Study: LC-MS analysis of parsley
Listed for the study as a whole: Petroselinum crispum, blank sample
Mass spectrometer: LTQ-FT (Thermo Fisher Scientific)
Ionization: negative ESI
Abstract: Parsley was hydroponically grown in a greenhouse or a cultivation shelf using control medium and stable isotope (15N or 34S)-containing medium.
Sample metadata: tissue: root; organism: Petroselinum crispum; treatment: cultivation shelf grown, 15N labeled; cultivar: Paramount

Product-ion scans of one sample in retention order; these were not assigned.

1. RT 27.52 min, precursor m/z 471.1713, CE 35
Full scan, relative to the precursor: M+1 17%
427.2223 34 | 426.2647 56 | 425.2071 7 | 353.2120 100

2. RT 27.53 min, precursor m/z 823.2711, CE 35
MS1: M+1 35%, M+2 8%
805.2946 100 | 793.2175 18 | 787.6689 51 | 737.0845 28 | 705.2810 33 | 625.4196 8 | 469.3673 52 | 461.1602 16 | 437.1353 15 | 431.1135 32 | 382.1671 6 | 267.2502 29

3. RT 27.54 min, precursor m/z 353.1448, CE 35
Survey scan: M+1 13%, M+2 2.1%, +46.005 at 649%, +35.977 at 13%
221.0776 100 | 160.9799 9

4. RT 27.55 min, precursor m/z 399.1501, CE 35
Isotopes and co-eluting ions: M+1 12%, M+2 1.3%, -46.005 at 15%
354.1952 100 | 353.2175 10

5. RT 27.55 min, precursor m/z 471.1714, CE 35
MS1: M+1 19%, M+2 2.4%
427.2744 21 | 426.2907 39 | 425.4455 7 | 353.2399 100

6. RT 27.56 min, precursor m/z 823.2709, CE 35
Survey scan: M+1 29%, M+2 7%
805.4783 100 | 779.3722 57 | 736.5461 74 | 725.1550 57 | 671.3154 25 | 625.6802 29 | 557.6179 33 | 528.9897 25 | 523.1040 38 | 510.4037 60 | 480.0620 70 | 433.2534 72 | 352.1047 47 | 288.9513 38

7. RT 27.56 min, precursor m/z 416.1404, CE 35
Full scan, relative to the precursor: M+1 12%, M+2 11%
398.1818 44 | 397.3836 8 | 372.0740 100 | 370.2841 22 | 293.2375 29 | 184.8975 6

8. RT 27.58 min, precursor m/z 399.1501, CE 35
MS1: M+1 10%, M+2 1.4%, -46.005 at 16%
354.2120 100

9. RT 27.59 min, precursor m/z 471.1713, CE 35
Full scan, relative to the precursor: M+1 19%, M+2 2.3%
427.3131 14 | 426.1954 21 | 425.1633 4 | 353.1881 100

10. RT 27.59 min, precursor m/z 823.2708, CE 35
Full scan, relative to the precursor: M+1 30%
805.2994 100 | 779.2977 79 | 765.9453 78 | 704.9267 14 | 661.0358 18 | 654.3467 12 | 651.4041 31 | 596.0733 22 | 557.2864 11 | 547.5543 42 | 469.0699 68 | 356.9585 97 | 269.0962 15

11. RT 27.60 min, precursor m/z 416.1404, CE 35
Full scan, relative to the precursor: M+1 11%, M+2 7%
398.4221 34 | 397.4554 24 | 373.3014 31 | 371.7078 100 | 342.2190 47 | 330.1039 14 | 328.3842 27 | 143.0122 36

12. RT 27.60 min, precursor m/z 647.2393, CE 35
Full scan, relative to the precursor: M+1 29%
629.3123 41 | 600.7170 12 | 529.2064 49 | 523.1963 27 | 492.9577 44 | 473.2792 13 | 470.0497 12 | 447.4711 20 | 439.1803 50 | 353.2794 100 | 347.2430 22 | 309.3280 24 | 292.7106 35 | 249.0148 24

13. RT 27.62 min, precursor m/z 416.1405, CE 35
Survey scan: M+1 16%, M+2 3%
398.0197 100 | 386.2075 21 | 373.1122 11 | 371.7492 29 | 308.2374 13 | 277.1307 67 | 256.1084 16

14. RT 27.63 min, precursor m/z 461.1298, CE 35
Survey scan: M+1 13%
443.2143 19 | 417.2162 100 | 285.0955 14 | 161.0361 5

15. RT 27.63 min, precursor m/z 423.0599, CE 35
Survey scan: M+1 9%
379.2376 10 | 377.0942 4 | 343.2009 11 | 261.0374 100 | 242.9766 14 | 215.0926 31 | 198.9873 78 | 181.0715 6 | 119.0755 3

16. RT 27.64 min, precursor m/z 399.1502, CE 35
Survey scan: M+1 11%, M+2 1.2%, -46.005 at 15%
355.1436 100 | 353.2587 11

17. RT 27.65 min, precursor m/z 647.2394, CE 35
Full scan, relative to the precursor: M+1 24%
629.4878 17 | 628.5057 30 | 603.2885 9 | 587.6121 5 | 537.3510 3 | 515.1937 15 | 514.0091 7 | 509.1956 4 | 499.1249 6 | 439.2869 16 | 417.4335 7 | 353.2821 100 | 309.0773 10 | 248.9142 12

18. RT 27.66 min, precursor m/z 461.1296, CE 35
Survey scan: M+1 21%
443.2626 20 | 417.1999 100 | 285.1421 14 | 161.0162 3

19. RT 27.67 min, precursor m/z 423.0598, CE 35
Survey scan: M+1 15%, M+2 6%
379.2515 13 | 377.1463 3 | 343.1429 14 | 261.0183 100 | 242.9028 15 | 214.9805 34 | 199.0837 98 | 181.0726 6

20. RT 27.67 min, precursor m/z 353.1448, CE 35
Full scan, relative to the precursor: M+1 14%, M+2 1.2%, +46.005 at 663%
222.0816 9 | 221.0823 100 | 161.0783 9

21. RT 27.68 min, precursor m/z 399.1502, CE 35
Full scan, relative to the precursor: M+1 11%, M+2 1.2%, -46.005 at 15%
355.2056 100 | 354.4665 13 | 353.2253 13

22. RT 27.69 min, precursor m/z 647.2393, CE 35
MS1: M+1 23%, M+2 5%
629.3890 28 | 628.4807 14 | 601.1970 15 | 585.2269 6 | 517.5262 18 | 515.9017 5 | 514.6766 6 | 511.4589 5 | 485.3152 9 | 469.0557 15 | 439.0967 10 | 353.3228 100 | 292.2313 7 | 249.0094 17

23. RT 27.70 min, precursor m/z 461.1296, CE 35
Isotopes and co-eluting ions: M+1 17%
443.2222 18 | 417.2157 100 | 285.1208 13 | 161.0883 4

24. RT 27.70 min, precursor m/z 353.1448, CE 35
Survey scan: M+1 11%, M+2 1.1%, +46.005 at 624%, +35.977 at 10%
222.1174 13 | 221.1132 100 | 160.9775 9

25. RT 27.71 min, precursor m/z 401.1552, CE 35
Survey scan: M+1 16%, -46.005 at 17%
355.2108 100 | 354.3412 8 | 353.2130 13

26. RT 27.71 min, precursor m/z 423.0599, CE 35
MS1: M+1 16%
379.2245 10 | 377.1593 3 | 343.2414 14 | 261.0644 100 | 242.9532 14 | 215.0760 31 | 198.9628 90 | 181.1004 7

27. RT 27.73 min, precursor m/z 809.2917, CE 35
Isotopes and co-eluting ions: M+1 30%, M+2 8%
791.2440 27 | 790.6064 29 | 778.2473 15 | 767.5654 56 | 765.2629 76 | 748.6278 40 | 714.7396 48 | 692.9686 19 | 686.2737 36 | 678.7001 100 | 624.4286 37 | 515.2502 96 | 405.0190 25 | 352.3495 37

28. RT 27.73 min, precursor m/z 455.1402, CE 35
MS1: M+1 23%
428.2117 7 | 419.4362 14 | 411.0998 100 | 409.2010 74 | 407.0519 11 | 379.1477 18 | 377.0996 7 | 368.9984 16 | 359.3728 7 | 350.9119 16 | 341.1404 8 | 339.2528 70 | 293.2234 15 | 278.9544 6

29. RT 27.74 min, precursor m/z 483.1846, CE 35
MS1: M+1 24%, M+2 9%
465.3271 48 | 447.1825 9 | 439.2909 42 | 436.9895 40 | 417.2562 12 | 399.0185 39 | 397.1446 22 | 373.9690 9 | 373.0670 100 | 353.2629 96 | 351.3509 8 | 221.1717 7 | 189.0257 16 | 145.1112 7

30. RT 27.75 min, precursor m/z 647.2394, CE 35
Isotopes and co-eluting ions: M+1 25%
630.5406 100 | 629.3378 69 | 576.3552 36 | 562.1705 64 | 517.3516 28 | 514.4527 39 | 491.0142 79 | 472.0366 41 | 457.8818 29 | 439.3246 77 | 407.3795 40 | 354.3714 51 | 309.0466 35 | 222.9038 27

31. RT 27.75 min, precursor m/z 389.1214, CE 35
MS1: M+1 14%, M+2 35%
353.2600 100 | 249.0811 4

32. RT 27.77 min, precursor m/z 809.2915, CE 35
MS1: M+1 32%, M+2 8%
790.3973 59 | 778.2174 100 | 766.7881 23 | 764.8241 86 | 755.7294 26 | 729.3124 17 | 675.4308 31 | 673.5938 14 | 640.9424 9 | 575.3663 67 | 515.3038 85 | 473.2373 16 | 435.2231 36 | 369.1990 11

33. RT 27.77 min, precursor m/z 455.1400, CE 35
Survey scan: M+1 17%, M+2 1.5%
411.1778 100 | 409.1853 12 | 395.1495 5 | 379.1260 5 | 369.1912 4 | 341.0674 4 | 339.1085 31 | 272.9851 3

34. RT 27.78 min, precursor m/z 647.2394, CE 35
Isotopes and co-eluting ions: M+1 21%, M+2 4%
639.6473 90 | 630.4238 81 | 621.5741 100 | 604.0234 71 | 582.8139 56 | 565.8438 43 | 562.3981 67 | 532.5724 34 | 530.2690 13 | 474.0447 32 | 398.4316 32 | 354.4279 28 | 353.4338 40 | 346.0399 18

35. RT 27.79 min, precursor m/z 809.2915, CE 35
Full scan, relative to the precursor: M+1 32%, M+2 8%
792.4550 38 | 774.3991 20 | 766.1079 72 | 750.8658 43 | 724.1942 99 | 722.3094 19 | 680.5062 35 | 649.4225 100 | 516.2819 35 | 508.3223 21 | 437.1515 55 | 317.3544 9

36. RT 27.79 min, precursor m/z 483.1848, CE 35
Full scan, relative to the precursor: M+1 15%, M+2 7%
465.2843 37 | 452.2061 7 | 440.3142 6 | 439.3706 29 | 436.9674 61 | 417.2361 8 | 398.9698 33 | 374.3653 12 | 373.1770 100 | 353.3016 66 | 351.1741 6 | 313.0551 7 | 274.9998 6 | 255.1817 7

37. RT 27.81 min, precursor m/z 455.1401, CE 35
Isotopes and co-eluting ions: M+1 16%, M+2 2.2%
411.2433 100 | 409.0897 7 | 369.2963 5 | 339.2519 11

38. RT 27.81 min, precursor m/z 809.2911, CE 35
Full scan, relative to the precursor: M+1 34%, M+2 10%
791.5115 52 | 790.3555 19 | 789.5891 63 | 773.1188 58 | 766.4645 18 | 765.3484 40 | 764.5425 100 | 707.3083 38 | 693.7949 26 | 678.3342 17 | 515.3447 24 | 434.5303 21 | 411.4114 50 | 360.6508 19

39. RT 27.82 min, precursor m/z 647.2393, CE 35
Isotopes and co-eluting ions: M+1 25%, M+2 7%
630.1267 76 | 590.3386 19 | 562.1722 62 | 558.6161 100 | 529.7626 24 | 517.7504 19 | 494.5046 35 | 481.0740 36 | 463.8892 17 | 395.4697 52 | 380.1227 24 | 361.0820 19 | 293.8102 23 | 211.0055 49

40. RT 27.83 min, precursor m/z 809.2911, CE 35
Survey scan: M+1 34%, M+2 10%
792.7213 54 | 791.4120 36 | 766.5693 50 | 765.0131 51 | 749.7686 28 | 744.5687 25 | 724.3463 100 | 680.0106 37 | 646.1197 41 | 644.2151 76 | 643.0276 27 | 633.4752 69 | 593.6165 59 | 503.5997 22

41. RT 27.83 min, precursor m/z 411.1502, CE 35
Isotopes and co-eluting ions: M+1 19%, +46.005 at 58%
369.3042 100 | 351.2642 35

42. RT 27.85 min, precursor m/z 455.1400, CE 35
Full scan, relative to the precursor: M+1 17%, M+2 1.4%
412.1188 100 | 410.2138 12 | 370.3300 10 | 353.2462 4 | 339.3003 4 | 317.1641 3

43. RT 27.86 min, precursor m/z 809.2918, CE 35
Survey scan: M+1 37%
792.4573 88 | 791.5485 22 | 788.7256 16 | 781.6914 26 | 780.0822 10 | 767.6902 20 | 724.4097 100 | 675.6777 47 | 651.0096 9 | 618.3133 12 | 578.2736 22 | 555.7054 44 | 527.8939 13 | 515.5209 30

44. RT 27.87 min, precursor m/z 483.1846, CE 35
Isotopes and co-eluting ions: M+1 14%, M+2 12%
474.1103 14 | 465.1702 66 | 447.4056 15 | 439.1760 29 | 436.9698 77 | 417.3069 10 | 399.1480 42 | 397.0612 15 | 374.1890 11 | 373.2309 100 | 353.2474 82 | 321.2775 9 | 313.2317 10 | 165.0551 12

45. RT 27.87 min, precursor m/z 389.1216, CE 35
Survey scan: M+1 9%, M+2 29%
353.2083 100 | 345.3030 4 | 273.2128 4

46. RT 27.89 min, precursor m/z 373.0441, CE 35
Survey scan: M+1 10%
355.0202 5 | 329.0927 100 | 287.1698 53

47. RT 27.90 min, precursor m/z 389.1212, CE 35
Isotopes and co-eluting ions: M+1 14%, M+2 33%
353.2083 100 | 345.1440 6 | 342.7772 5

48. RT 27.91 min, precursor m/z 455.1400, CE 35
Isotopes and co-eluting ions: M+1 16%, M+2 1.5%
437.3517 5 | 432.4083 4 | 419.4504 4 | 418.2061 5 | 412.7089 11 | 412.0791 100 | 410.0751 8 | 409.1963 5 | 368.0444 4 | 365.9123 5 | 340.3256 5 | 339.4018 5 | 293.0950 4 | 262.1418 4

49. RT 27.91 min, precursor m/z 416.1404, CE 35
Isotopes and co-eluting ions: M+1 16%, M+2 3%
399.2902 88 | 396.9442 29 | 373.1490 37 | 371.0577 85 | 357.2232 20 | 337.1712 89 | 333.0479 24 | 296.9497 31 | 293.0473 98 | 286.9001 27 | 277.0101 100 | 219.1236 34 | 215.2464 20 | 123.1167 17

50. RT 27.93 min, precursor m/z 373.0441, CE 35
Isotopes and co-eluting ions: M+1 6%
355.1848 5 | 329.1152 100 | 287.1867 47

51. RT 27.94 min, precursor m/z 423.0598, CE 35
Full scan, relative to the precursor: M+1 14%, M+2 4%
379.1532 6 | 343.2359 8 | 262.0420 13 | 261.0236 100 | 242.9398 19 | 216.1081 3 | 215.0118 29 | 200.1092 10 | 199.0072 87 | 180.9832 5

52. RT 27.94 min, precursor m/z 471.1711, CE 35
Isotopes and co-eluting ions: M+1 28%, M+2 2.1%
426.3652 3 | 354.2564 100 | 353.1874 69

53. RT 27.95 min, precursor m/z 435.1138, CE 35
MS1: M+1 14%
417.0448 100 | 391.1848 8 | 388.8513 7 | 375.1722 32 | 373.1846 17 | 356.9392 7 | 346.2901 7 | 316.9567 11 | 275.1994 7 | 259.0707 17 | 175.1063 8 | 161.0590 7 | 157.0041 8 | 128.9710 9

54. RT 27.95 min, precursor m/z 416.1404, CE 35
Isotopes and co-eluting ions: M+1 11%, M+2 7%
399.3969 43 | 398.1752 21 | 381.2847 36 | 370.9386 35 | 355.1656 30 | 353.1007 20 | 341.1466 26 | 337.1926 100 | 331.1432 35 | 296.7615 21 | 293.1462 68 | 277.1869 57 | 141.1369 38 | 123.0803 33

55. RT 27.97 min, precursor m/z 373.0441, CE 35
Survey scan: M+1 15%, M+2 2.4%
355.0464 5 | 329.1027 100 | 287.1676 45

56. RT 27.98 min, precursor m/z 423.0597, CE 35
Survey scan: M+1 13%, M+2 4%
379.2122 5 | 343.1494 8 | 262.0281 13 | 261.0446 100 | 242.8934 18 | 216.0116 3 | 215.0168 29 | 200.1036 10 | 199.0348 88 | 181.0328 6

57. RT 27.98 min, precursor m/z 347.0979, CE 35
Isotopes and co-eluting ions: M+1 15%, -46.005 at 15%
329.1397 5 | 301.1656 100

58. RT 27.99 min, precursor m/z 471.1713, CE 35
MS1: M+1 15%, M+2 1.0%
426.1891 4 | 354.2142 100 | 353.2599 75

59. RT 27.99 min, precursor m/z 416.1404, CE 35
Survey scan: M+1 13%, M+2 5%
399.1605 25 | 397.2504 24 | 373.1759 65 | 371.2322 37 | 337.2645 64 | 329.1781 38 | 293.2437 100 | 287.0559 19 | 285.2970 34 | 277.3033 26 | 255.3132 23 | 254.0830 23 | 156.9597 30 | 122.8524 37

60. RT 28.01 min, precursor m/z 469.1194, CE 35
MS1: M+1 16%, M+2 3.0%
425.3031 100 | 423.1682 5 | 341.2460 6

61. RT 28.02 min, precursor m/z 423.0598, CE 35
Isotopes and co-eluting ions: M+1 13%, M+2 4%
379.1585 4 | 343.1970 7 | 262.1100 15 | 261.0368 100 | 242.9328 17 | 216.0168 3 | 214.9973 30 | 200.0123 13 | 198.9898 88 | 181.1405 5

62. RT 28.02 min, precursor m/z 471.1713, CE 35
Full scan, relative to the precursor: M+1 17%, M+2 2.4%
428.2823 4 | 427.0293 3 | 354.2029 86 | 353.2081 100

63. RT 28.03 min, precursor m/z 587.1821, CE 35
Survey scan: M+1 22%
543.2690 100 | 501.2880 7 | 483.3523 10

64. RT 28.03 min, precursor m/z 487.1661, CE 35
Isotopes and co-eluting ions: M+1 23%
469.1017 50 | 467.3183 88 | 442.9842 59 | 441.2020 100 | 437.1819 23 | 429.1959 54 | 415.2976 28 | 403.1538 26 | 397.3453 35 | 396.2195 59 | 395.3204 27 | 353.3954 34 | 325.3638 36 | 269.0459 25

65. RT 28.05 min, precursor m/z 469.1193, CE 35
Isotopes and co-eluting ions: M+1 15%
425.2629 100

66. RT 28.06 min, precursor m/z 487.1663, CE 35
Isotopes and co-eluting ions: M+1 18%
469.1920 76 | 467.3569 100 | 443.7896 23 | 441.3201 93 | 407.3346 50 | 401.1368 40 | 399.0384 32 | 397.3766 19 | 389.2814 51 | 354.2544 47 | 353.1691 23 | 310.0828 25 | 219.1350 45 | 193.0186 27

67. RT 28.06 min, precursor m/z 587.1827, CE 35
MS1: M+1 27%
543.2569 100 | 501.3246 6 | 483.2036 7

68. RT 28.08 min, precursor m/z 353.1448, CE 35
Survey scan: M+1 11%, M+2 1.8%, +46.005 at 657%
221.0334 100 | 161.0389 9

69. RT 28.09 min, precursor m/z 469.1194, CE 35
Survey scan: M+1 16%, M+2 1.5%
425.2013 100

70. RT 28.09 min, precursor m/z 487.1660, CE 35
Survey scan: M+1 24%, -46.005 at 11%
469.1989 76 | 467.3996 22 | 443.2195 100 | 441.2069 77 | 415.1219 22 | 409.3477 24 | 399.0862 21 | 397.2762 42 | 380.2827 27 | 370.2379 18 | 365.2120 19 | 357.1250 18 | 311.1692 15 | 309.1360 26

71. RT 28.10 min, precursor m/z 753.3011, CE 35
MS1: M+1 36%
735.3848 6 | 734.4543 6 | 733.3710 100 | 673.6750 13 | 667.4589 5 | 639.0455 11 | 621.3603 6 | 575.2477 28 | 547.2089 6 | 530.9281 16 | 463.0582 7 | 399.1035 7 | 299.2424 7 | 254.0798 10

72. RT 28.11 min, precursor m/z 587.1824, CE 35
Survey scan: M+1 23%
543.2878 100 | 501.2297 4 | 483.2874 10

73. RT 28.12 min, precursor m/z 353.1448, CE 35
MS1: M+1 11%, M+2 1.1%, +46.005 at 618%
221.0702 100 | 161.0348 8

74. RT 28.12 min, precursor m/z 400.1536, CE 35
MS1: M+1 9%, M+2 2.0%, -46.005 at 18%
354.2065 100 | 353.1447 14

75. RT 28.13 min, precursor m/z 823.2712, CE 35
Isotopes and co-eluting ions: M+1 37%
805.5419 13 | 804.9033 100 | 793.6120 7 | 779.4520 36 | 749.3036 26 | 732.3332 63 | 653.4123 26 | 629.0301 8 | 622.4904 11 | 618.8852 20 | 574.4024 8 | 521.4637 27 | 515.4246 8 | 484.7975 16

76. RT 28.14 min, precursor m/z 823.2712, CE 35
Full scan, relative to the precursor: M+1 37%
805.4063 100 | 793.7563 54 | 780.4614 22 | 765.3904 15 | 707.2311 24 | 544.1059 14 | 522.0535 44 | 493.4683 10 | 420.8067 7

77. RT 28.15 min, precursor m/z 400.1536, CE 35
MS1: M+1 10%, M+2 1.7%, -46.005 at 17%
354.1960 100 | 353.4048 13

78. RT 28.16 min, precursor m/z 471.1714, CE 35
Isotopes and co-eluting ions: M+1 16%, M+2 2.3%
427.2935 4 | 426.2356 4 | 353.2112 100

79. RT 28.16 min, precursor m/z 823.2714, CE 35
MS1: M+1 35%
805.4954 26 | 804.1907 74 | 791.6399 100 | 779.5186 65 | 778.2916 76 | 731.7903 79 | 703.9341 25 | 692.3176 28 | 689.1089 48 | 547.3950 88 | 521.6544 36 | 491.1974 88 | 480.9581 15 | 277.0646 91

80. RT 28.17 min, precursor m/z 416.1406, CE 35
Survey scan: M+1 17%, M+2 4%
397.9208 100 | 373.3491 30 | 352.0001 14 | 328.0427 38 | 285.2116 9

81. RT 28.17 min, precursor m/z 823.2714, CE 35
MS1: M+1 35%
806.4359 37 | 805.5851 80 | 780.5344 69 | 738.3555 93 | 691.9339 20 | 690.4019 21 | 653.5478 100 | 596.4648 70 | 590.0311 86 | 470.4945 71 | 449.7559 27

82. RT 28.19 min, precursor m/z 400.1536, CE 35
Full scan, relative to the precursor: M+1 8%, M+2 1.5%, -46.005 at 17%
354.2666 100 | 353.3669 14

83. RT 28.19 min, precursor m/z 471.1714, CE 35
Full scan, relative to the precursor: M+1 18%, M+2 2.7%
427.3252 5 | 426.2188 4 | 353.2328 100

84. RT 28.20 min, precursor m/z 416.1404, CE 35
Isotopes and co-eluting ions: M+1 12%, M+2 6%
398.3069 100 | 397.2502 64

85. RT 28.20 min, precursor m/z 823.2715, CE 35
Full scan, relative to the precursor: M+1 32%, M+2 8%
805.5999 29 | 795.5497 22 | 793.5749 44 | 777.1622 17 | 720.5775 30 | 674.9854 17 | 657.0761 29 | 648.2385 19 | 635.0671 30 | 631.4852 100 | 485.2206 90 | 475.2994 99 | 469.2300 35 | 317.1838 19

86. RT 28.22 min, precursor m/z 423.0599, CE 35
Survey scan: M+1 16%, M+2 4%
379.1587 4 | 343.1668 9 | 261.0573 100 | 242.8900 15 | 214.9668 27 | 198.9637 80 | 181.0711 7

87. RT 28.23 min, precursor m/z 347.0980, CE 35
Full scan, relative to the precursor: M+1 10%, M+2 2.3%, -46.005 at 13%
301.1230 100

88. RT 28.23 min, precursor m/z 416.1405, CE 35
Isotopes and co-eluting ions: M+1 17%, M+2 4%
398.1178 100 | 393.1079 63 | 381.3623 10 | 372.1346 22 | 356.3586 22 | 330.1121 45 | 327.2823 14 | 308.2350 36 | 298.0273 32 | 294.7802 39 | 294.0758 20 | 276.9546 97 | 274.2365 17 | 254.1283 16

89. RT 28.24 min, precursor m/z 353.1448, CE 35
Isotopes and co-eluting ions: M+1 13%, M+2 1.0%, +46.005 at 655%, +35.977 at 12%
222.1544 16 | 221.0957 100 | 160.9725 10

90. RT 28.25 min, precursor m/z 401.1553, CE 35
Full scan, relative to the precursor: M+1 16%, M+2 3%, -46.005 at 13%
355.2570 100 | 353.2151 14

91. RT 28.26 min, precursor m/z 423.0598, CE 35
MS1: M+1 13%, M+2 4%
379.2622 6 | 343.2494 9 | 261.0315 100 | 242.9646 19 | 214.9460 33 | 198.9625 88 | 181.0130 7
